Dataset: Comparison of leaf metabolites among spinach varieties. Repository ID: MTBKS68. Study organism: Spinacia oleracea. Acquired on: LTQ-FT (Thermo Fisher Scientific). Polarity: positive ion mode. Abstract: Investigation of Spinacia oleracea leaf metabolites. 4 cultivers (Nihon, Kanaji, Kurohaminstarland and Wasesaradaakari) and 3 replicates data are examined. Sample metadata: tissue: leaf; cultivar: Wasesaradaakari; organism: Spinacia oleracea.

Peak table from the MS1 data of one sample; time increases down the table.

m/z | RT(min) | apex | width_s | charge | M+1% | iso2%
294.263 | 19.57 | 7.7e3 | 31 | - | - | -
811.382 | 19.57 | 6.4e3 | 29 | - | - | -
706.726 | 19.60 | 2.7e4 | 11 | - | - | -
706.544 | 19.60 | 2.3e4 | 13 | - | - | -
411.128 | 19.60 | 2.0e4 | 11 | - | - | -
378.031 | 19.60 | 1.8e4 | 21 | - | - | -
657.166 | 19.66 | 4.0e4 | 9 | - | - | -
1009.282 | 19.66 | 3.1e4 | 11 | - | - | -
863.442 | 19.66 | 1.3e4 | 11 | - | - | -
382.029 | 19.66 | 8.8e3 | 21 | - | - | -
1127.308 | 19.69 | 1.8e4 | 8 | - | - | -
536.270 | 19.72 | 3.0e4 | 8 | - | - | -
307.121 | 19.72 | 1.8e4 | 31 | - | - | -
142.097 | 19.76 | 2.0e4 | 17 | - | - | -
540.612 | 19.79 | 2.9e4 | 36 | - | - | -
143.118 | 19.79 | 8.9e3 | 11 | - | - | -
538.286 | 19.83 | 4.0e4 | 11 | - | - | -
376.032 | 19.83 | 2.4e4 | 45 | - | - | -
380.023 | 19.87 | 8.0e3 | 49 | - | - | -
379.038 | 19.91 | 3.0e4 | 57 | - | - | -
142.097 | 19.91 | 2.6e4 | 19 | - | - | -
263.102 | 19.91 | 1.6e4 | 25 | - | - | -
198.185 | 19.91 | 1.4e4 | 38 | - | - | -
612.208 | 19.98 | 1.8e4 | 12 | - | - | -
610.210 | 19.98 | 1.0e4 | 16 | - | - | -
786.282 | 19.98 | 9.9e3 | 12 | - | - | -
441.602 | 20.02 | 3.9e4 | 9 | - | - | -
589.192 | 20.02 | 3.8e4 | 9 | - | - | -
1495.692 | 20.02 | 1.7e4 | 75 | - | - | -
431.191 | 20.05 | 4.2e4 | 9 | - | - | -
236.178 | 20.05 | 5.0e3 | 47 | - | - | -
224.186 | 20.10 | 1.8e4 | 63 | - | - | -
657.228 | 20.10 | 4.7e3 | 11 | - | - | -
328.589 | 20.13 | 3.8e4 | 8 | 2 | 31 | -
328.587 | 20.13 | 3.3e4 | 8 | 2 | 36 | -
198.185 | 20.17 | 9.6e3 | 13 | - | - | -
376.042 | 20.20 | 1.8e4 | 31 | - | - | -
307.121 | 20.20 | 9.5e3 | 25 | - | - | -
810.432 | 20.23 | 8.6e3 | 13 | - | - | -
239.212 | 20.23 | 5.8e3 | 13 | - | - | -
656.218 | 20.32 | 2.4e4 | 23 | - | - | -
623.197 | 20.32 | 1.5e4 | 13 | - | - | -
541.280 | 20.32 | 9.4e3 | 21 | - | - | -
469.353 | 20.35 | 1.4e4 | 18 | - | - | -
188.019 | 20.35 | 8.2e3 | 39 | - | - | -
189.018 | 20.35 | 5.2e3 | 23 | - | - | -
670.291 | 20.39 | 3.2e4 | 9 | - | - | -
425.092 | 20.39 | 2.4e4 | 12 | - | - | -
142.097 | 20.39 | 2.3e4 | 25 | - | - | -
467.158 | 20.42 | 4.4e4 | 9 | - | - | -
484.184 | 20.42 | 2.7e4 | 11 | - | - | -
462.160 | 20.42 | 2.3e4 | 9 | - | - | -
932.318 | 20.42 | 1.9e4 | 9 | - | - | -
430.134 | 20.42 | 1.5e4 | 9 | - | - | -
609.299 | 20.42 | 7.3e3 | 45 | - | - | -
958.443 | 20.46 | 1.7e4 | 21 | - | - | -
378.027 | 20.46 | 1.6e4 | 110 | - | - | -
540.946 | 20.49 | 1.7e4 | 21 | - | - | -
223.464 | 20.49 | 8.2e3 | 32 | - | - | -
950.328 | 20.55 | 1.6e4 | 25 | - | - | -
267.236 | 20.55 | 5.4e3 | 16 | - | - | -
995.267 | 20.58 | 2.2e4 | 14 | - | - | -
314.087 | 20.58 | 8.9e3 | 9 | - | - | -
769.277 | 20.62 | 2.7e4 | 11 | - | - | -
536.270 | 20.62 | 1.7e4 | 9 | - | - | -
610.140 | 20.62 | 1.5e4 | 11 | - | - | -
519.244 | 20.62 | 1.4e4 | 9 | - | - | -
958.944 | 20.62 | 1.2e4 | 12 | - | - | -
229.547 | 20.62 | 9.3e3 | 21 | - | - | -
142.097 | 20.65 | 1.9e4 | 20 | - | - | -
698.260 | 20.65 | 1.5e4 | 16 | - | - | -
905.335 | 20.65 | 1.1e4 | 16 | - | - | -
593.244 | 20.69 | 4.1e4 | 6 | - | - | -
610.270 | 20.69 | 3.4e4 | 12 | - | - | -
236.184 | 20.69 | 2.6e4 | 11 | - | - | -
443.118 | 20.69 | 1.9e4 | 10 | - | - | -
460.145 | 20.69 | 1.7e4 | 14 | - | - | -
635.125 | 20.72 | 1.5e4 | 10 | - | - | -
541.281 | 20.72 | 1.1e4 | 21 | - | - | -
415.124 | 20.72 | 9.3e3 | 12 | - | - | -
471.149 | 20.78 | 3.6e4 | 10 | - | - | -
142.097 | 20.78 | 1.9e4 | 14 | - | - | -
391.284 | 20.78 | 1.2e4 | 83 | - | - | -
509.092 | 20.85 | 4.4e4 | 11 | - | - | -
810.399 | 20.85 | 1.4e4 | 35 | - | - | -
656.218 | 20.88 | 2.7e4 | 11 | - | - | -
425.092 | 20.88 | 2.5e4 | 9 | - | - | -
609.264 | 20.92 | 1.7e4 | 75 | - | - | -
469.353 | 20.92 | 1.4e4 | 33 | - | - | -
631.222 | 20.92 | 1.3e4 | 12 | - | - | -
142.097 | 20.95 | 2.4e4 | 12 | - | - | -
668.276 | 21.01 | 4.4e4 | 10 | - | - | -
249.206 | 21.01 | 1.9e4 | 61 | - | - | -
467.635 | 21.01 | 9.6e3 | 18 | - | - | -
810.433 | 21.01 | 9.6e3 | 44 | - | - | -
391.284 | 21.01 | 6.5e3 | 14 | - | - | -
266.232 | 21.04 | 3.7e4 | 12 | - | - | -
377.041 | 21.04 | 3.7e4 | 16 | - | - | -
788.215 | 21.04 | 1.0e4 | 12 | - | - | -
380.023 | 21.04 | 5.3e3 | 20 | - | - | -
